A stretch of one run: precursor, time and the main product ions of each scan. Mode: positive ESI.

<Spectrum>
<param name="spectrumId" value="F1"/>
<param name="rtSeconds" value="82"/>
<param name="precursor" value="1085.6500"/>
<peaks>
<ion mz="1085.653" intensity="100"/>
<ion mz="542.320" intensity="20"/>
<ion mz="678.476" intensity="10"/>
<ion mz="566.321" intensity="9"/>
<ion mz="618.304" intensity="9"/>
<ion mz="520.337" intensity="8"/>
<ion mz="634.451" intensity="7"/>
<ion mz="544.338" intensity="4"/>
<ion mz="1060.708" intensity="3"/>
<ion mz="582.293" intensity="2"/>
</peaks>
</Spectrum>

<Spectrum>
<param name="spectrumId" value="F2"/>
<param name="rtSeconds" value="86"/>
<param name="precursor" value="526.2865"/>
<peaks>
<ion mz="526.292" intensity="100"/>
<ion mz="467.272" intensity="89"/>
<ion mz="385.272" intensity="34"/>
<ion mz="508.281" intensity="16"/>
<ion mz="337.272" intensity="10"/>
<ion mz="423.249" intensity="8"/>
<ion mz="179.027" intensity="5"/>
<ion mz="343.280" intensity="4"/>
</peaks>
</Spectrum>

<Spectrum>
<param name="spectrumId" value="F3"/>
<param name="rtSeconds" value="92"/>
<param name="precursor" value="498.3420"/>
<peaks>
<ion mz="496.337" intensity="100"/>
<ion mz="184.073" intensity="98"/>
<ion mz="498.344" intensity="91"/>
<ion mz="185.076" intensity="20"/>
<ion mz="186.077" intensity="14"/>
<ion mz="478.326" intensity="6"/>
<ion mz="480.335" intensity="5"/>
<ion mz="124.999" intensity="4"/>
</peaks>
</Spectrum>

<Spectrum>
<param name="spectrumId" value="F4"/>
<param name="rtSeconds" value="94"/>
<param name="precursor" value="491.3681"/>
<peaks>
<ion mz="491.367" intensity="100"/>
<ion mz="469.387" intensity="53"/>
<ion mz="433.370" intensity="36"/>
<ion mz="469.326" intensity="35"/>
<ion mz="415.358" intensity="32"/>
<ion mz="451.377" intensity="14"/>
<ion mz="355.185" intensity="13"/>
<ion mz="284.181" intensity="11"/>
<ion mz="283.176" intensity="9"/>
<ion mz="291.231" intensity="8"/>
</peaks>
</Spectrum>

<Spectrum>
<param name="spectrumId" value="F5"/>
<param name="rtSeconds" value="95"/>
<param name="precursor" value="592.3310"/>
<peaks>
<ion mz="592.333" intensity="100"/>
<ion mz="508.338" intensity="100"/>
<ion mz="491.370" intensity="56"/>
<ion mz="184.073" intensity="27"/>
<ion mz="533.264" intensity="22"/>
<ion mz="547.265" intensity="18"/>
<ion mz="119.086" intensity="16"/>
<ion mz="469.391" intensity="14"/>
<ion mz="469.331" intensity="10"/>
<ion mz="557.454" intensity="9"/>
</peaks>
</Spectrum>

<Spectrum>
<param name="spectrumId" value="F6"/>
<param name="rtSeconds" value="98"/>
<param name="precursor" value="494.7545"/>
<peaks>
<ion mz="468.387" intensity="100"/>
<ion mz="283.174" intensity="82"/>
<ion mz="400.340" intensity="25"/>
<ion mz="451.357" intensity="19"/>
<ion mz="177.111" intensity="8"/>
<ion mz="133.085" intensity="7"/>
</peaks>
</Spectrum>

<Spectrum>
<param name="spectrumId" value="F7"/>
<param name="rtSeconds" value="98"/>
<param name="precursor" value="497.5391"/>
<peaks>
<ion mz="184.073" intensity="100"/>
<ion mz="479.331" intensity="41"/>
<ion mz="185.075" intensity="29"/>
<ion mz="104.108" intensity="19"/>
<ion mz="468.389" intensity="14"/>
<ion mz="283.175" intensity="9"/>
<ion mz="105.111" intensity="6"/>
<ion mz="124.999" intensity="5"/>
<ion mz="314.276" intensity="5"/>
<ion mz="400.340" intensity="5"/>
</peaks>
</Spectrum>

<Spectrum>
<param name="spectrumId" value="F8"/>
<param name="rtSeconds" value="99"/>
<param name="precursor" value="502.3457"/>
<peaks>
<ion mz="497.341" intensity="100"/>
<ion mz="184.073" intensity="52"/>
<ion mz="185.076" intensity="13"/>
<ion mz="479.329" intensity="13"/>
<ion mz="502.345" intensity="9"/>
</peaks>
</Spectrum>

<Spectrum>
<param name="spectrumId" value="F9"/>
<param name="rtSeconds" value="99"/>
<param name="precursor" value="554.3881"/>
<peaks>
<ion mz="496.339" intensity="100"/>
<ion mz="518.320" intensity="39"/>
<ion mz="534.294" intensity="32"/>
<ion mz="459.246" intensity="24"/>
<ion mz="184.072" intensity="15"/>
<ion mz="554.389" intensity="11"/>
<ion mz="475.217" intensity="6"/>
</peaks>
</Spectrum>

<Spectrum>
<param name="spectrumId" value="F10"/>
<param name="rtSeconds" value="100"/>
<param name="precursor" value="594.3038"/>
<peaks>
<ion mz="594.306" intensity="100"/>
<ion mz="556.439" intensity="78"/>
<ion mz="577.370" intensity="65"/>
<ion mz="371.227" intensity="22"/>
<ion mz="534.286" intensity="8"/>
<ion mz="184.072" intensity="7"/>
<ion mz="478.257" intensity="5"/>
<ion mz="539.414" intensity="5"/>
<ion mz="577.479" intensity="5"/>
<ion mz="496.337" intensity="4"/>
</peaks>
</Spectrum>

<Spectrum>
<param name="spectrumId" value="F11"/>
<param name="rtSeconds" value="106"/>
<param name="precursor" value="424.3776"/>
<peaks>
<ion mz="239.149" intensity="100"/>
<ion mz="407.336" intensity="37"/>
<ion mz="195.123" intensity="27"/>
<ion mz="133.085" intensity="24"/>
<ion mz="363.309" intensity="18"/>
<ion mz="89.060" intensity="10"/>
<ion mz="380.336" intensity="9"/>
<ion mz="177.111" intensity="7"/>
</peaks>
</Spectrum>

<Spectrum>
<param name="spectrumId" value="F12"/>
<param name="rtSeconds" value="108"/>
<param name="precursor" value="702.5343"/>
<peaks>
<ion mz="702.535" intensity="100"/>
<ion mz="522.354" intensity="26"/>
<ion mz="503.305" intensity="15"/>
<ion mz="184.073" intensity="10"/>
<ion mz="133.085" intensity="5"/>
<ion mz="504.343" intensity="4"/>
<ion mz="177.111" intensity="3"/>
<ion mz="685.506" intensity="1"/>
</peaks>
</Spectrum>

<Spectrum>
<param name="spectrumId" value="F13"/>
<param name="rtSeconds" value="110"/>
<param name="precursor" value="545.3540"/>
<peaks>
<ion mz="485.261" intensity="100"/>
<ion mz="486.265" intensity="65"/>
<ion mz="339.289" intensity="8"/>
<ion mz="146.981" intensity="7"/>
<ion mz="340.291" intensity="5"/>
<ion mz="104.107" intensity="4"/>
</peaks>
</Spectrum>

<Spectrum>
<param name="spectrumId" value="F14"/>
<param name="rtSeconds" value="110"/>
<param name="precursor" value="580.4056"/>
<peaks>
<ion mz="545.338" intensity="100"/>
<ion mz="522.353" intensity="99"/>
<ion mz="486.265" intensity="44"/>
<ion mz="544.334" intensity="22"/>
<ion mz="485.262" intensity="21"/>
<ion mz="184.072" intensity="16"/>
<ion mz="580.402" intensity="12"/>
<ion mz="504.342" intensity="5"/>
</peaks>
</Spectrum>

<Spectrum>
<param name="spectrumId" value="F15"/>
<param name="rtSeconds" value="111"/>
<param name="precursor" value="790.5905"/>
<peaks>
<ion mz="658.508" intensity="100"/>
<ion mz="790.586" intensity="66"/>
<ion mz="459.278" intensity="22"/>
<ion mz="591.357" intensity="8"/>
<ion mz="133.085" intensity="4"/>
</peaks>
</Spectrum>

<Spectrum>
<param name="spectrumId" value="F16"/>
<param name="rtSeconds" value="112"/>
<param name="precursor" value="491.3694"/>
<peaks>
<ion mz="480.305" intensity="100"/>
<ion mz="435.166" intensity="54"/>
<ion mz="339.289" intensity="52"/>
<ion mz="468.388" intensity="51"/>
<ion mz="283.175" intensity="49"/>
<ion mz="480.343" intensity="38"/>
<ion mz="229.000" intensity="21"/>
<ion mz="462.296" intensity="20"/>
<ion mz="491.367" intensity="20"/>
<ion mz="451.361" intensity="17"/>
</peaks>
</Spectrum>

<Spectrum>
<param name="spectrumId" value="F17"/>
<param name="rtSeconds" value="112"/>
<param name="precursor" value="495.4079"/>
<peaks>
<ion mz="435.166" intensity="100"/>
<ion mz="480.307" intensity="90"/>
<ion mz="468.386" intensity="71"/>
<ion mz="339.287" intensity="68"/>
<ion mz="229.001" intensity="50"/>
<ion mz="480.342" intensity="43"/>
<ion mz="491.364" intensity="42"/>
<ion mz="283.175" intensity="36"/>
<ion mz="183.040" intensity="31"/>
<ion mz="491.228" intensity="25"/>
</peaks>
</Spectrum>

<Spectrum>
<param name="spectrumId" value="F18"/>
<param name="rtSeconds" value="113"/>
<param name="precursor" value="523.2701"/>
<peaks>
<ion mz="184.073" intensity="100"/>
<ion mz="518.320" intensity="78"/>
<ion mz="510.355" intensity="55"/>
<ion mz="459.248" intensity="41"/>
<ion mz="505.347" intensity="32"/>
<ion mz="185.076" intensity="20"/>
<ion mz="104.107" intensity="16"/>
<ion mz="124.999" intensity="4"/>
</peaks>
</Spectrum>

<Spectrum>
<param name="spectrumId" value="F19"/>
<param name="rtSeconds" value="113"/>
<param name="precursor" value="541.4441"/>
<peaks>
<ion mz="523.355" intensity="100"/>
<ion mz="532.335" intensity="72"/>
<ion mz="473.261" intensity="22"/>
<ion mz="327.288" intensity="9"/>
<ion mz="505.345" intensity="9"/>
<ion mz="518.322" intensity="6"/>
<ion mz="184.071" intensity="6"/>
<ion mz="510.351" intensity="5"/>
<ion mz="371.242" intensity="5"/>
<ion mz="146.981" intensity="5"/>
</peaks>
</Spectrum>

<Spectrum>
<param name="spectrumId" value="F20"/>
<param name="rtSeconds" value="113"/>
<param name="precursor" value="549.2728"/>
<peaks>
<ion mz="523.356" intensity="100"/>
<ion mz="532.333" intensity="60"/>
<ion mz="473.260" intensity="28"/>
<ion mz="505.345" intensity="11"/>
<ion mz="518.322" intensity="7"/>
<ion mz="327.288" intensity="6"/>
<ion mz="59.062" intensity="6"/>
<ion mz="510.355" intensity="5"/>
<ion mz="541.376" intensity="5"/>
<ion mz="184.071" intensity="5"/>
</peaks>
</Spectrum>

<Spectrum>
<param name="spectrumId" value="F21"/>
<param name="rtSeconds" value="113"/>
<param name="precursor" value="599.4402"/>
<peaks>
<ion mz="560.308" intensity="100"/>
<ion mz="523.355" intensity="71"/>
<ion mz="532.335" intensity="48"/>
<ion mz="337.204" intensity="24"/>
<ion mz="599.434" intensity="19"/>
<ion mz="473.261" intensity="17"/>
<ion mz="501.235" intensity="15"/>
<ion mz="549.286" intensity="9"/>
<ion mz="505.345" intensity="9"/>
<ion mz="319.194" intensity="9"/>
</peaks>
</Spectrum>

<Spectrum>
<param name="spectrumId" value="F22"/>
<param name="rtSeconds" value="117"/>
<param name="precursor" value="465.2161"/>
<peaks>
<ion mz="119.087" intensity="100"/>
<ion mz="235.145" intensity="95"/>
<ion mz="448.352" intensity="65"/>
<ion mz="213.049" intensity="54"/>
<ion mz="465.222" intensity="53"/>
<ion mz="197.072" intensity="52"/>
<ion mz="409.136" intensity="50"/>
<ion mz="405.007" intensity="50"/>
<ion mz="378.251" intensity="48"/>
<ion mz="331.151" intensity="45"/>
</peaks>
</Spectrum>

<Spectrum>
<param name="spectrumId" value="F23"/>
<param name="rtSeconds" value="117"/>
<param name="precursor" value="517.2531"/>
<peaks>
<ion mz="487.358" intensity="100"/>
<ion mz="235.148" intensity="53"/>
<ion mz="487.203" intensity="43"/>
<ion mz="119.087" intensity="26"/>
<ion mz="220.123" intensity="23"/>
<ion mz="237.166" intensity="21"/>
<ion mz="465.181" intensity="18"/>
<ion mz="487.321" intensity="14"/>
<ion mz="299.120" intensity="13"/>
<ion mz="458.305" intensity="13"/>
</peaks>
</Spectrum>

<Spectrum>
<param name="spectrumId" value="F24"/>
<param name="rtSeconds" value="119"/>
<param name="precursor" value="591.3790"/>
<peaks>
<ion mz="591.383" intensity="100"/>
<ion mz="548.367" intensity="47"/>
<ion mz="548.308" intensity="32"/>
<ion mz="531.383" intensity="30"/>
<ion mz="526.427" intensity="25"/>
<ion mz="531.270" intensity="21"/>
<ion mz="578.334" intensity="14"/>
<ion mz="533.284" intensity="7"/>
<ion mz="489.232" intensity="6"/>
<ion mz="578.488" intensity="5"/>
</peaks>
</Spectrum>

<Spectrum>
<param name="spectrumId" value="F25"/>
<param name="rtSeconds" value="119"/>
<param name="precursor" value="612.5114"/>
<peaks>
<ion mz="591.384" intensity="100"/>
<ion mz="548.365" intensity="27"/>
<ion mz="577.477" intensity="22"/>
<ion mz="548.306" intensity="18"/>
<ion mz="526.426" intensity="12"/>
<ion mz="591.462" intensity="12"/>
<ion mz="531.384" intensity="11"/>
<ion mz="531.271" intensity="11"/>
<ion mz="578.337" intensity="9"/>
<ion mz="595.488" intensity="7"/>
</peaks>
</Spectrum>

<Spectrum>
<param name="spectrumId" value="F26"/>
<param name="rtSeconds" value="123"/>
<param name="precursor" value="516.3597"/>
<peaks>
<ion mz="510.353" intensity="100"/>
<ion mz="184.072" intensity="89"/>
<ion mz="492.342" intensity="21"/>
<ion mz="516.361" intensity="14"/>
<ion mz="327.288" intensity="7"/>
<ion mz="124.999" intensity="6"/>
<ion mz="457.287" intensity="4"/>
</peaks>
</Spectrum>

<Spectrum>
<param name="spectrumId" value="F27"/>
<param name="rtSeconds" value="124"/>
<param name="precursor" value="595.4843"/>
<peaks>
<ion mz="576.328" intensity="100"/>
<ion mz="531.273" intensity="63"/>
<ion mz="532.335" intensity="12"/>
<ion mz="263.126" intensity="9"/>
<ion mz="397.200" intensity="8"/>
<ion mz="576.414" intensity="8"/>
<ion mz="473.262" intensity="7"/>
<ion mz="119.085" intensity="5"/>
<ion mz="411.180" intensity="5"/>
</peaks>
</Spectrum>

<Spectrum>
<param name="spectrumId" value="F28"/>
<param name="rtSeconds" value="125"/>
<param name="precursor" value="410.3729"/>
<peaks>
<ion mz="352.320" intensity="100"/>
<ion mz="335.293" intensity="55"/>
<ion mz="59.062" intensity="50"/>
<ion mz="303.231" intensity="24"/>
<ion mz="410.375" intensity="19"/>
<ion mz="299.271" intensity="10"/>
<ion mz="145.098" intensity="7"/>
<ion mz="187.148" intensity="6"/>
<ion mz="237.183" intensity="6"/>
<ion mz="153.092" intensity="6"/>
</peaks>
</Spectrum>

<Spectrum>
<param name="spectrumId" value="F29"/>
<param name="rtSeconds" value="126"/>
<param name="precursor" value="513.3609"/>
<peaks>
<ion mz="377.089" intensity="100"/>
<ion mz="433.151" intensity="84"/>
<ion mz="489.214" intensity="60"/>
<ion mz="321.027" intensity="50"/>
<ion mz="513.362" intensity="19"/>
<ion mz="335.174" intensity="10"/>
<ion mz="506.240" intensity="10"/>
<ion mz="147.019" intensity="9"/>
<ion mz="165.031" intensity="6"/>
<ion mz="279.112" intensity="5"/>
</peaks>
</Spectrum>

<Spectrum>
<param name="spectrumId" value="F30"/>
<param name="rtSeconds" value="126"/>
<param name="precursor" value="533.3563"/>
<peaks>
<ion mz="377.088" intensity="100"/>
<ion mz="433.151" intensity="78"/>
<ion mz="489.213" intensity="68"/>
<ion mz="474.263" intensity="65"/>
<ion mz="321.028" intensity="42"/>
<ion mz="513.362" intensity="39"/>
<ion mz="506.241" intensity="12"/>
<ion mz="493.209" intensity="10"/>
<ion mz="473.259" intensity="9"/>
<ion mz="104.107" intensity="8"/>
</peaks>
</Spectrum>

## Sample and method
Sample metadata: run type: pooled QC
Title: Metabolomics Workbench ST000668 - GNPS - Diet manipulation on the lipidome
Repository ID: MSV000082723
